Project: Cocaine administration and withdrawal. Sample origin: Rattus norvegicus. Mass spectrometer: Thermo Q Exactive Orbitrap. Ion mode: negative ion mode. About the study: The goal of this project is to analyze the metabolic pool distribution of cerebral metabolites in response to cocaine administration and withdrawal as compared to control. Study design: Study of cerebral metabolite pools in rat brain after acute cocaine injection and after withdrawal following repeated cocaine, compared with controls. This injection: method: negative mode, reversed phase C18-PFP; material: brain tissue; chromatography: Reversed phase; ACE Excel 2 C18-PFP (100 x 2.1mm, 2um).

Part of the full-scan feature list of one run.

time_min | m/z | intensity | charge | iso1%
5.62 | 701.7 | 3.5e4 | - | -
5.62 | 905.7 | 3.5e4 | 1 | 43
5.62 | 329.4 | 3.3e4 | - | -
5.62 | 954.1 | 2.9e4 | 1 | 39
5.62 | 731.7 | 2.4e4 | 1 | 58
5.62 | 225.2 | 2.3e4 | - | -
5.62 | 452.3 | 2.2e4 | - | -
5.62 | 453.4 | 2.2e4 | - | -
5.62 | 354.6 | 2.2e4 | - | -
5.62 | 659.1 | 2.1e4 | - | -
5.62 | 677.7 | 2.1e4 | - | -
5.62 | 790.5 | 2.1e4 | - | -
5.62 | 671.2 | 1.8e4 | - | -
5.62 | 923.6 | 1.8e4 | - | -
5.62 | 629.4 | 1.7e4 | 1 | 61
5.62 | 794.3 | 1.5e4 | - | -
5.62 | 682.6 | 1.5e4 | - | -
5.62 | 926.1 | 1.5e4 | - | -
5.62 | 880.5 | 1.4e4 | - | -
5.62 | 866.3 | 1.3e4 | - | -
5.62 | 448.4 | 1.3e4 | - | -
5.62 | 994.1 | 1.3e4 | - | -
5.62 | 101.0 | 1.2e4 | - | -
5.62 | 756.8 | 1.2e4 | - | -
5.62 | 808.7 | 1.2e4 | - | -
5.62 | 772.1 | 1.1e4 | - | -
5.62 | 603.8 | 1.0e4 | - | -
5.62 | 946.3 | 5.7e3 | - | -
5.62 | 425.4 | 5.5e3 | - | -
5.63 | 423.4 | 3.5e4 | - | -
5.63 | 905.3 | 3.3e4 | 1 | 46
5.63 | 717.5 | 2.9e4 | - | -
5.63 | 890.4 | 2.3e4 | 1 | 66
5.63 | 593.0 | 1.5e4 | - | -
5.63 | 941.1 | 1.3e4 | - | -
5.63 | 367.4 | 1.2e4 | - | -
5.63 | 633.6 | 1.2e4 | - | -
5.63 | 371.2 | 1.0e4 | - | -
5.63 | 827.7 | 1.0e4 | - | -
5.63 | 578.2 | 2.6e4 | - | -
5.63 | 864.4 | 2.2e4 | - | -
5.63 | 889.7 | 1.4e4 | - | -
5.63 | 807.1 | 1.3e4 | - | -
5.63 | 938.6 | 1.1e4 | - | -
5.63 | 668.4 | 7.5e3 | - | -
5.63 | 801.3 | 7.4e3 | - | -
5.63 | 461.3 | 6.1e3 | - | -
5.64 | 870.9 | 2.3e4 | - | -
5.64 | 857.5 | 1.7e4 | - | -
5.64 | 881.6 | 1.5e4 | - | -
5.64 | 865.7 | 1.3e4 | - | -
5.64 | 418.4 | 6.3e3 | - | -
5.64 | 938.0 | 5.9e3 | - | -
5.64 | 962.1 | 5.8e3 | - | -
5.64 | 700.9 | 5.7e3 | - | -
5.64 | 794.6 | 5.4e3 | - | -
5.65 | 359.4 | 3.6e4 | 1 | 23
5.65 | 903.6 | 2.2e4 | - | -
5.65 | 634.9 | 1.5e4 | - | -
5.65 | 999.1 | 1.0e4 | - | -
5.65 | 807.6 | 9.3e3 | - | -
5.65 | 641.5 | 7.3e3 | - | -
5.65 | 935.6 | 7.3e3 | - | -
5.65 | 465.6 | 6.5e3 | - | -
5.65 | 819.4 | 2.9e4 | - | -
5.65 | 857.1 | 1.8e4 | - | -
5.65 | 113.0 | 1.1e4 | - | -
5.65 | 764.5 | 8.8e3 | - | -
5.65 | 599.3 | 7.9e3 | - | -
5.65 | 954.6 | 7.8e3 | - | -
5.66 | 854.1 | 2.0e4 | - | -
5.66 | 906.2 | 1.3e4 | - | -
5.66 | 455.4 | 1.1e4 | - | -
5.66 | 583.9 | 1.0e4 | - | -
5.66 | 948.3 | 1.0e4 | - | -
5.66 | 993.6 | 9.8e3 | - | -
5.66 | 512.6 | 8.5e3 | - | -
5.66 | 778.8 | 7.0e3 | - | -
5.66 | 965.2 | 6.5e3 | - | -
5.66 | 502.3 | 6.2e3 | - | -
5.67 | 219.2 | 3.0e4 | 1 | 21
5.67 | 835.6 | 2.9e4 | - | -
5.67 | 561.7 | 2.1e4 | - | -
5.67 | 869.4 | 1.7e4 | - | -
5.67 | 657.6 | 1.5e4 | - | -
5.67 | 543.8 | 1.5e4 | - | -
5.67 | 324.5 | 1.4e4 | - | -
5.67 | 393.2 | 1.3e4 | - | -
5.67 | 776.8 | 1.2e4 | - | -
5.67 | 289.2 | 1.2e4 | - | -
5.67 | 900.1 | 1.1e4 | - | -
5.67 | 736.5 | 1.0e4 | 1 | 58
5.67 | 575.7 | 9.6e3 | - | -
5.67 | 882.0 | 8.9e3 | - | -
5.67 | 992.9 | 8.8e3 | - | -
5.67 | 792.7 | 8.4e3 | - | -
5.67 | 376.9 | 8.4e3 | - | -
5.67 | 267.3 | 7.9e3 | - | -
5.67 | 394.4 | 7.8e3 | - | -
5.67 | 383.3 | 6.0e3 | - | -
5.67 | 948.9 | 5.6e3 | - | -
5.67 | 271.4 | 5.5e3 | - | -
5.67 | 257.3 | 2.4e4 | - | -
5.67 | 840.1 | 1.2e4 | 1 | 68
5.67 | 522.5 | 1.1e4 | - | -
5.67 | 912.1 | 1.0e4 | - | -
5.67 | 991.4 | 8.3e3 | - | -
5.67 | 422.7 | 7.0e3 | - | -
5.67 | 795.5 | 6.8e3 | - | -
5.67 | 814.3 | 6.3e3 | - | -
5.67 | 747.7 | 5.8e3 | - | -
5.68 | 510.5 | 3.7e4 | 1 | 41
5.68 | 817.9 | 3.0e4 | - | -
5.68 | 687.0 | 2.1e4 | - | -
5.68 | 638.2 | 1.6e4 | - | -
5.68 | 745.5 | 1.3e4 | - | -
5.68 | 604.2 | 1.1e4 | - | -
5.68 | 867.2 | 9.6e3 | - | -
5.68 | 605.1 | 8.7e3 | - | -
5.68 | 576.6 | 6.7e3 | - | -
5.68 | 577.5 | 6.4e3 | - | -
5.68 | 499.0 | 5.5e3 | - | -
5.68 | 494.5 | 5.5e3 | - | -
5.69 | 660.6 | 2.3e4 | - | -
5.69 | 535.8 | 1.7e4 | 1 | 44
5.69 | 690.6 | 1.1e4 | - | -
5.69 | 976.5 | 9.7e3 | - | -
5.69 | 652.8 | 6.8e3 | - | -
5.69 | 815.4 | 6.7e3 | - | -
5.69 | 933.3 | 6.4e3 | - | -
5.69 | 758.8 | 6.3e3 | - | -
5.70 | 915.3 | 1.7e4 | - | -
5.70 | 916.1 | 1.7e4 | - | -
5.70 | 742.6 | 1.3e4 | - | -
5.70 | 535.5 | 1.2e4 | - | -
5.70 | 924.9 | 1.2e4 | - | -
5.70 | 965.5 | 1.1e4 | - | -
5.70 | 981.1 | 8.2e3 | - | -
5.70 | 566.6 | 8.1e3 | - | -
5.70 | 931.8 | 8.1e3 | - | -
5.70 | 692.6 | 7.6e3 | - | -
5.70 | 972.6 | 6.5e3 | - | -
5.71 | 594.0 | 2.0e4 | 1 | 52
5.71 | 580.1 | 1.9e4 | - | -
5.71 | 904.2 | 1.8e4 | - | -
5.71 | 973.3 | 1.1e4 | - | -
5.71 | 672.3 | 9.1e3 | - | -
5.71 | 594.5 | 8.8e3 | - | -
5.71 | 354.5 | 8.2e3 | - | -
5.71 | 675.7 | 8.0e3 | - | -
5.71 | 708.7 | 7.0e3 | - | -
5.71 | 612.3 | 6.4e3 | - | -
5.71 | 676.5 | 6.1e3 | - | -
5.71 | 744.6 | 6.1e3 | - | -
5.71 | 978.6 | 2.5e4 | - | -
5.71 | 951.8 | 1.4e4 | 1 | 57
5.71 | 688.6 | 1.2e4 | - | -
5.71 | 335.4 | 1.1e4 | - | -
5.71 | 827.1 | 8.8e3 | - | -
5.71 | 934.2 | 7.1e3 | - | -
5.71 | 705.7 | 5.5e3 | - | -
5.72 | 636.8 | 1.4e4 | - | -
5.72 | 776.6 | 1.4e4 | - | -
5.72 | 999.4 | 1.3e4 | - | -
5.72 | 960.4 | 9.7e3 | - | -
5.72 | 610.8 | 6.1e3 | - | -
5.73 | 674.2 | 1.1e4 | - | -
5.73 | 689.6 | 1.0e4 | - | -
5.73 | 769.6 | 8.9e3 | - | -
5.73 | 592.6 | 7.7e3 | - | -
5.73 | 649.7 | 7.5e3 | - | -
5.73 | 681.4 | 7.2e3 | - | -
5.73 | 755.6 | 5.5e3 | - | -
5.73 | 667.3 | 1.6e4 | 1 | 57
5.73 | 683.8 | 1.2e4 | - | -
5.73 | 691.5 | 1.0e4 | - | -
5.73 | 326.5 | 7.7e3 | - | -
5.73 | 414.4 | 7.7e3 | - | -
5.73 | 616.7 | 7.5e3 | - | -
5.73 | 598.4 | 7.2e3 | - | -
5.73 | 853.4 | 7.1e3 | - | -
5.73 | 608.2 | 6.8e3 | - | -
5.73 | 920.5 | 6.5e3 | - | -
5.74 | 543.8 | 2.5e4 | - | -
5.74 | 575.8 | 2.4e4 | 1 | 45
5.74 | 536.4 | 1.9e4 | - | -
5.74 | 251.2 | 1.6e4 | - | -
5.74 | 500.3 | 1.5e4 | - | -
5.74 | 581.4 | 8.3e3 | - | -
5.75 | 956.5 | 2.9e4 | - | -
5.75 | 902.5 | 1.3e4 | - | -
5.75 | 839.7 | 1.1e4 | - | -
5.75 | 838.5 | 8.8e3 | - | -
5.75 | 379.4 | 6.1e3 | - | -
5.76 | 619.1 | 2.4e4 | - | -
5.76 | 857.0 | 2.1e4 | - | -
5.76 | 399.2 | 1.3e4 | - | -
5.76 | 939.6 | 1.2e4 | - | -
5.76 | 687.8 | 1.2e4 | - | -
5.76 | 808.2 | 1.0e4 | - | -
5.76 | 816.6 | 8.9e3 | - | -
5.76 | 400.4 | 8.6e3 | - | -
5.76 | 642.2 | 8.0e3 | - | -
5.76 | 397.4 | 7.4e3 | - | -
5.76 | 825.8 | 6.7e3 | - | -
5.76 | 623.4 | 6.1e3 | - | -
5.76 | 574.2 | 5.4e3 | - | -
5.76 | 881.4 | 2.3e4 | - | -
5.76 | 858.1 | 2.1e4 | - | -
5.76 | 951.5 | 1.6e4 | - | -
5.76 | 799.1 | 1.3e4 | - | -
5.76 | 396.8 | 1.2e4 | - | -
5.76 | 924.4 | 1.1e4 | - | -
5.76 | 497.4 | 1.0e4 | - | -
5.76 | 999.1 | 9.8e3 | - | -
5.76 | 885.2 | 9.1e3 | - | -
5.76 | 693.5 | 8.7e3 | - | -
5.76 | 599.4 | 7.7e3 | - | -
5.76 | 669.6 | 7.5e3 | - | -
5.76 | 553.6 | 5.7e3 | - | -
5.77 | 282.4 | 3.6e4 | - | -
5.77 | 843.2 | 3.2e4 | - | -
5.77 | 659.4 | 2.1e4 | - | -
5.77 | 496.4 | 1.7e4 | - | -
5.77 | 916.5 | 1.6e4 | - | -
5.77 | 880.5 | 1.6e4 | - | -
5.77 | 637.1 | 1.5e4 | - | -
5.77 | 703.7 | 1.4e4 | - | -
5.77 | 323.4 | 1.1e4 | - | -
5.77 | 631.3 | 1.1e4 | - | -
5.77 | 826.6 | 1.1e4 | - | -
5.77 | 709.6 | 1.0e4 | - | -
5.77 | 607.3 | 9.9e3 | - | -
5.77 | 926.3 | 9.7e3 | - | -
5.77 | 720.8 | 9.6e3 | - | -
5.77 | 466.6 | 9.2e3 | - | -
5.77 | 943.0 | 8.1e3 | - | -
5.77 | 380.3 | 7.5e3 | - | -
5.77 | 938.1 | 7.0e3 | - | -
5.77 | 223.2 | 5.8e3 | - | -
5.77 | 507.3 | 5.8e3 | - | -
5.78 | 869.7 | 2.4e4 | - | -
5.78 | 658.1 | 2.2e4 | - | -
5.78 | 854.2 | 1.9e4 | 1 | 71
5.78 | 999.7 | 1.5e4 | - | -
5.78 | 637.6 | 1.3e4 | - | -
5.78 | 501.4 | 1.3e4 | 1 | 41
5.78 | 823.5 | 1.2e4 | - | -
5.78 | 395.2 | 1.0e4 | - | -
5.78 | 754.7 | 9.4e3 | - | -
5.78 | 433.3 | 9.0e3 | - | -
5.78 | 694.8 | 8.7e3 | - | -
5.78 | 808.6 | 7.9e3 | - | -
5.79 | 904.1 | 2.0e4 | - | -
5.79 | 876.7 | 1.7e4 | - | -
5.79 | 663.8 | 1.6e4 | 1 | 36
5.79 | 891.6 | 1.5e4 | - | -
5.79 | 906.5 | 1.4e4 | - | -
5.79 | 851.7 | 1.4e4 | - | -
5.79 | 879.7 | 1.4e4 | - | -
5.79 | 807.3 | 1.2e4 | - | -
5.79 | 393.3 | 1.1e4 | - | -
5.79 | 296.6 | 1.1e4 | - | -
5.79 | 977.0 | 1.0e4 | - | -
5.79 | 676.9 | 9.2e3 | - | -
5.79 | 921.1 | 9.1e3 | - | -
5.79 | 914.7 | 6.5e3 | - | -
5.79 | 197.1 | 6.1e3 | - | -
5.79 | 706.8 | 5.9e3 | - | -
5.79 | 964.3 | 1.8e4 | - | -
5.79 | 828.1 | 1.6e4 | 1 | 68
5.79 | 492.4 | 1.4e4 | 1 | 45
5.79 | 356.9 | 1.4e4 | - | -
5.79 | 852.3 | 1.4e4 | - | -
5.79 | 762.6 | 1.3e4 | - | -
5.79 | 863.8 | 1.2e4 | - | -
5.79 | 922.8 | 1.1e4 | - | -
5.79 | 850.3 | 8.2e3 | - | -
5.79 | 593.0 | 8.2e3 | - | -
5.79 | 733.6 | 7.9e3 | - | -
5.79 | 498.4 | 7.6e3 | - | -
5.79 | 161.0 | 6.9e3 | - | -
5.79 | 991.0 | 6.4e3 | - | -
5.79 | 985.6 | 6.1e3 | - | -
5.79 | 640.9 | 6.0e3 | - | -
5.80 | 418.5 | 2.6e4 | - | -
5.80 | 857.3 | 2.3e4 | - | -
5.80 | 924.1 | 1.9e4 | - | -
5.80 | 684.5 | 1.9e4 | - | -
5.80 | 419.3 | 1.5e4 | 1 | 42
5.80 | 659.1 | 1.4e4 | - | -
5.80 | 955.9 | 1.4e4 | - | -
5.80 | 911.6 | 1.1e4 | - | -
5.80 | 968.2 | 9.2e3 | - | -
5.80 | 239.2 | 9.1e3 | - | -
5.80 | 783.7 | 8.0e3 | - | -
5.80 | 550.1 | 7.2e3 | - | -
5.80 | 682.9 | 7.2e3 | - | -
5.80 | 746.7 | 6.6e3 | - | -
5.80 | 802.3 | 6.5e3 | - | -
5.80 | 625.4 | 6.4e3 | - | -
5.80 | 981.7 | 6.3e3 | - | -
5.80 | 824.5 | 6.2e3 | - | -
5.80 | 793.4 | 5.7e3 | - | -
5.81 | 904.4 | 3.1e4 | - | -
5.81 | 858.2 | 3.1e4 | - | -
5.81 | 893.6 | 3.1e4 | - | -
5.81 | 796.7 | 2.4e4 | - | -
5.81 | 918.2 | 2.0e4 | 1 | 41
5.81 | 830.2 | 1.8e4 | - | -
5.81 | 952.1 | 1.7e4 | - | -
5.81 | 841.3 | 1.5e4 | - | -
5.81 | 925.6 | 1.4e4 | - | -
5.81 | 809.2 | 9.7e3 | - | -
5.81 | 992.9 | 8.7e3 | 1 | 75
5.81 | 945.9 | 7.3e3 | - | -
5.81 | 670.7 | 6.0e3 | - | -
5.81 | 764.5 | 2.5e4 | - | -
5.81 | 965.0 | 1.6e4 | - | -
5.81 | 954.9 | 1.1e4 | - | -
5.81 | 356.3 | 1.0e4 | - | -
5.81 | 948.4 | 8.7e3 | - | -
5.81 | 523.5 | 7.0e3 | - | -
5.81 | 741.8 | 6.7e3 | - | -
5.81 | 815.6 | 6.1e3 | - | -
5.82 | 889.9 | 2.4e4 | - | -
5.82 | 836.9 | 1.9e4 | - | -
5.82 | 928.8 | 1.7e4 | - | -
5.82 | 353.0 | 1.2e4 | - | -
5.82 | 779.5 | 9.8e3 | - | -
5.82 | 708.3 | 9.5e3 | - | -
5.82 | 866.0 | 9.5e3 | - | -
5.82 | 985.0 | 8.5e3 | - | -
5.82 | 991.9 | 8.0e3 | - | -
5.82 | 751.6 | 7.0e3 | - | -
5.82 | 825.5 | 6.9e3 | - | -
5.83 | 819.3 | 2.8e4 | - | -
5.83 | 840.2 | 2.7e4 | - | -
5.83 | 931.1 | 2.0e4 | - | -
5.83 | 909.8 | 1.7e4 | 1 | 70
5.83 | 901.7 | 1.5e4 | - | -
5.83 | 792.8 | 1.2e4 | - | -
5.83 | 780.2 | 9.2e3 | - | -
5.83 | 970.1 | 7.9e3 | - | -
5.83 | 956.6 | 7.8e3 | - | -
5.83 | 380.7 | 6.6e3 | - | -
5.83 | 996.0 | 5.9e3 | - | -
5.84 | 291.3 | 3.0e4 | - | -
5.84 | 227.2 | 2.0e4 | - | -
5.84 | 853.8 | 1.8e4 | - | -
5.84 | 765.5 | 1.7e4 | - | -
5.84 | 273.1 | 1.5e4 | - | -
5.84 | 868.6 | 1.3e4 | - | -
5.84 | 982.7 | 1.3e4 | - | -
5.84 | 835.2 | 1.2e4 | - | -
5.84 | 899.1 | 1.2e4 | - | -
5.84 | 730.6 | 1.1e4 | - | -
5.84 | 971.1 | 1.1e4 | - | -
5.84 | 383.3 | 1.0e4 | - | -
5.84 | 293.3 | 1.0e4 | - | -
5.84 | 935.8 | 9.4e3 | - | -
5.84 | 602.9 | 9.2e3 | - | -
5.84 | 651.1 | 7.4e3 | - | -
5.84 | 776.8 | 6.7e3 | - | -
5.84 | 813.4 | 6.3e3 | - | -
5.84 | 250.4 | 6.1e3 | - | -
5.84 | 771.5 | 6.1e3 | - | -
5.84 | 789.6 | 3.0e4 | - | -
5.84 | 908.0 | 2.9e4 | - | -
5.84 | 394.2 | 2.1e4 | - | -
5.84 | 857.2 | 2.0e4 | - | -
5.84 | 880.1 | 1.7e4 | - | -
5.84 | 942.7 | 1.1e4 | - | -
5.84 | 443.3 | 1.1e4 | - | -
5.84 | 867.5 | 9.5e3 | - | -
5.84 | 920.1 | 9.0e3 | - | -
5.84 | 852.6 | 8.4e3 | - | -
5.84 | 886.0 | 8.1e3 | - | -
5.84 | 328.1 | 7.9e3 | - | -
5.84 | 376.9 | 7.6e3 | - | -
5.84 | 815.0 | 7.6e3 | - | -
5.84 | 587.4 | 7.3e3 | - | -
5.84 | 667.6 | 6.9e3 | - | -
5.84 | 777.7 | 6.2e3 | - | -
5.85 | 569.9 | 2.1e4 | 1 | 48
5.85 | 916.2 | 1.8e4 | - | -
5.85 | 977.2 | 1.5e4 | - | -
5.85 | 397.3 | 1.4e4 | - | -
5.85 | 556.0 | 1.4e4 | - | -
5.85 | 943.9 | 1.4e4 | - | -
5.85 | 806.2 | 1.3e4 | - | -
5.85 | 963.8 | 1.2e4 | - | -
5.85 | 441.4 | 9.8e3 | - | -
5.85 | 354.6 | 9.4e3 | - | -
5.85 | 768.7 | 8.4e3 | - | -
5.85 | 557.3 | 8.3e3 | - | -
5.85 | 979.5 | 7.6e3 | - | -
5.85 | 767.6 | 7.4e3 | - | -
5.85 | 750.6 | 6.3e3 | - | -
5.86 | 686.6 | 2.6e4 | - | -
